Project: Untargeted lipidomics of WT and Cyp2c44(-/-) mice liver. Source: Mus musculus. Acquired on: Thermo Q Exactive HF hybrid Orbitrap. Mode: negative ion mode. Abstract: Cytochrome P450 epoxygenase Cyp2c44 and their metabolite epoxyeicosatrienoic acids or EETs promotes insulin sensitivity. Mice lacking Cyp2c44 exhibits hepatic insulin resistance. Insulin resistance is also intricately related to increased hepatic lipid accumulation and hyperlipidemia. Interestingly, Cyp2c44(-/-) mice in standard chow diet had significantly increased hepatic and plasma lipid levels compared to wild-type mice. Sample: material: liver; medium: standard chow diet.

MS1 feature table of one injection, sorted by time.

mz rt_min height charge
476.2870 6.73 2.9e5 -
457.2818 6.73 2.1e5 -
451.3074 6.73 2.0e5 -
841.5073 6.73 1.6e5 -
673.4111 6.73 1.5e5 -
517.2974 6.73 1.5e5 -
796.4751 6.73 1.3e5 -
507.3103 6.73 1.3e5 -
365.2704 6.73 1.1e5 -
325.2757 6.75 6.7e5 -
436.3204 6.75 6.5e5 1
784.4785 6.75 5.9e5 1
722.4626 6.75 4.2e5 1
893.5047 6.75 1.3e5 -
362.1554 6.77 9.7e5 -
551.3301 6.77 8.3e5 1
561.3580 6.77 5.5e5 -
656.3942 6.77 5.0e5 -
578.3486 6.77 3.4e5 -
499.3639 6.77 1.7e5 -
917.5633 6.77 1.2e5 -
781.4854 6.80 1.8e5 -
200.1196 6.80 1.1e5 -
577.3458 6.81 4.7e5 -
423.3127 6.81 2.4e5 -
357.3020 6.81 1.8e5 -
468.3781 6.81 1.3e5 -
439.3800 6.83 1.0e6 1
477.3050 6.83 7.4e5 -
760.4783 6.83 6.9e5 -
553.4847 6.83 4.3e5 -
453.3230 6.83 4.0e5 -
497.3130 6.83 3.9e5 -
537.3056 6.83 3.6e5 -
889.5090 6.83 2.5e5 -
395.3537 6.83 1.7e5 -
753.4548 6.83 1.6e5 -
540.4723 6.83 1.5e5 -
730.4679 6.83 1.4e5 -
525.3815 6.83 1.3e5 -
353.3070 6.83 1.3e5 -
593.5144 6.83 1.3e5 -
612.4924 6.83 1.2e5 -
584.4605 6.83 1.2e5 -
671.3917 6.83 1.2e5 -
580.4669 6.83 1.1e5 -
653.4264 6.83 1.0e5 -
753.5525 6.83 1.0e5 -
479.4112 6.85 1.3e6 1
491.4113 6.85 8.4e5 -
327.2549 6.85 6.7e5 -
918.5747 6.85 4.7e5 1
634.4089 6.85 1.7e5 -
415.3076 6.85 1.7e5 -
581.5150 6.85 1.3e5 -
522.4612 6.85 1.3e5 -
654.5391 6.85 1.2e5 -
274.1016 6.85 1.2e5 -
301.1665 6.85 1.1e5 -
510.3569 6.87 3.4e5 1
642.3781 6.87 3.1e5 -
471.2578 6.87 2.1e5 -
227.1293 6.87 1.2e5 -
655.5137 6.87 9.6e4 -
463.2900 6.89 1.0e6 1
394.3332 6.89 9.9e5 -
856.4967 6.89 2.6e5 -
657.4150 6.89 2.1e5 -
607.4217 6.89 1.2e5 -
850.5466 6.91 6.5e5 1
305.2495 6.91 5.8e5 -
421.3698 6.91 3.4e5 -
897.5362 6.91 2.2e5 -
420.2611 6.91 2.1e5 -
655.4005 6.91 1.9e5 -
698.4129 6.91 1.4e5 -
225.1136 6.91 1.2e5 -
399.3487 6.91 1.1e5 -
903.5850 6.91 9.5e4 -
331.2652 6.93 1.2e6 -
463.3438 6.93 1.1e6 -
880.5364 6.93 4.3e5 1
878.5764 6.93 1.9e5 -
816.5030 6.95 3.1e5 -
902.5342 6.95 2.5e5 -
385.2968 6.95 2.5e5 -
782.4975 6.95 8.5e4 -
459.3618 6.97 2.9e5 -
672.4248 6.97 2.9e5 -
906.5512 6.97 1.2e5 -
459.2883 6.99 9.7e5 -
924.5635 6.99 2.9e5 -
425.4022 7.01 9.6e5 -
664.4561 7.01 8.6e5 1
635.4527 7.01 7.5e5 1
505.4270 7.01 6.9e5 1
722.5035 7.01 5.6e5 -
395.2809 7.01 4.6e5 -
497.4223 7.03 9.4e5 1
505.3461 7.03 9.1e5 -
